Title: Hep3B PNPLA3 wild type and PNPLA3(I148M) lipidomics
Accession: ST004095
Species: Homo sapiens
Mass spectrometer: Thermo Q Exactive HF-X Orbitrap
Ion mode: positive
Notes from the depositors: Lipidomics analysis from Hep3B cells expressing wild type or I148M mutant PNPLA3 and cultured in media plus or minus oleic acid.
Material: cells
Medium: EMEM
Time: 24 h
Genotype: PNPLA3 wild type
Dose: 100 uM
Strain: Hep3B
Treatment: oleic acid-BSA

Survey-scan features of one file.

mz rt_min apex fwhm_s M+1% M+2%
846.5998 13.55 1.1e6 9 79 -
659.5128 13.55 6.9e5 33 - -
688.5500 13.55 6.7e5 5 - -
1148.7670 13.55 5.8e5 7 51 -
634.5397 13.56 7.3e6 9 42 13
863.6341 13.56 2.4e6 19 - -
1232.0018 13.56 2.3e6 7 115 35
655.4688 13.56 1.9e6 10 49 22
625.5187 13.56 7.1e5 11 - -
639.4951 13.57 6.4e6 10 44 13
313.2732 13.57 2.6e6 19 - -
672.5247 13.57 9.2e5 81 - -
384.3256 13.57 5.7e5 16 - -
780.5504 13.59 1.1e6 13 62 -
1068.6862 13.59 7.3e5 8 66 -
676.5266 13.59 7.1e5 10 - -
287.2364 13.59 6.5e5 7 - -
818.5675 13.59 6.1e5 18 - -
1561.1987 13.59 5.4e5 19 - -
681.4846 13.60 7.5e6 10 52 19
797.6533 13.60 3.6e6 20 - -
361.2732 13.60 1.5e6 9 - -
774.5168 13.60 1.5e6 18 - -
680.4796 13.60 1.3e6 54 - -
1308.0352 13.60 1.3e6 5 57 -
617.5494 13.60 1.2e6 10 49 -
934.6372 13.60 1.2e6 7 43 -
774.5338 13.60 1.0e6 17 - -
214.4191 13.60 9.5e5 7 - -
643.5287 13.62 4.5e6 9 50 13
1582.1761 13.62 8.4e5 7 - -
1401.0879 13.62 6.4e5 29 - -
799.6597 13.62 6.2e5 13 - -
1535.1803 13.62 5.6e5 20 - -
524.5396 13.64 5.2e6 6 39 -
1258.0169 13.64 3.2e6 6 88 47
655.5638 13.64 6.3e5 14 - -
1518.1466 13.64 6.3e5 19 117 -
1566.1413 13.65 8.7e5 5 - -
1564.1300 13.65 7.5e5 5 - -
1506.1445 13.65 7.1e5 13 - -
1528.1304 13.65 6.4e5 8 - -
1427.1030 13.65 6.2e5 16 74 -
702.5421 13.66 7.0e6 10 37 9
629.5496 13.66 6.6e6 8 48 -
1132.7706 13.66 3.7e6 7 73 25
591.5338 13.66 3.3e6 9 40 -
798.6556 13.66 2.3e6 17 - -
1540.1303 13.66 2.0e6 6 89 47
1544.1622 13.66 1.9e6 7 83 -
653.5488 13.66 1.3e6 7 63 -
1502.1155 13.66 1.1e6 6 92 73
1570.1759 13.66 1.0e6 8 71 -
1389.0886 13.66 9.7e5 17 94 -
1363.0728 13.66 9.3e5 16 84 -
1149.7975 13.66 8.2e5 7 72 -
1402.0913 13.66 7.2e5 22 - -
1154.7518 13.66 6.4e5 9 - -
764.3553 13.66 6.2e5 5 - -
1532.1554 13.66 5.8e5 17 - -
776.6486 13.66 5.6e5 25 - -
792.5505 13.68 5.0e6 8 55 -
754.5342 13.68 1.8e6 12 43 -
1583.1821 13.68 1.0e6 8 - -
214.4190 13.70 1.1e6 7 - -
774.6663 13.70 1.1e6 19 - -
778.6119 13.70 9.7e5 20 - -
766.5715 13.70 9.0e5 20 49 -
314.2767 13.70 6.6e5 17 - -
745.5926 13.71 7.2e6 16 - -
1181.9860 13.71 4.3e6 14 95 37
664.4569 13.71 1.3e6 63 - -
768.3345 13.71 8.8e5 17 - -
827.6643 13.71 6.2e5 6 - -
846.6361 13.71 5.9e5 14 73 -
728.5584 13.73 3.5e6 10 44 15
707.5004 13.73 3.3e6 7 43 14
860.6131 13.73 1.8e6 19 51 -
850.6305 13.73 1.4e6 32 51 -
780.9413 13.73 1.1e6 16 - -
669.5450 13.74 2.8e6 7 45 -
1284.0331 13.74 1.3e6 7 97 49
1177.0308 13.74 7.7e5 5 - -
740.5554 13.74 6.7e5 19 - -
311.2576 13.75 7.7e6 14 22 -
575.5027 13.75 7.6e6 14 39 12
663.4528 13.75 2.5e6 70 - -
387.2890 13.75 9.2e5 7 - -
868.6061 13.75 8.6e5 20 51 -
338.3413 13.75 6.8e5 48 - -
1203.0471 13.77 1.6e6 5 71 35
593.5131 13.77 1.2e6 14 40 -
1223.9766 13.79 1.2e6 6 77 50
712.5873 13.79 7.3e5 6 65 -
1263.8308 13.79 6.5e5 5 - -
1323.8503 13.79 6.0e5 6 86 -
822.5971 13.80 7.4e6 14 49 -
771.6374 13.80 1.4e6 17 - -
830.5907 13.80 5.9e5 8 - -
1136.7666 13.80 5.8e5 8 75 -
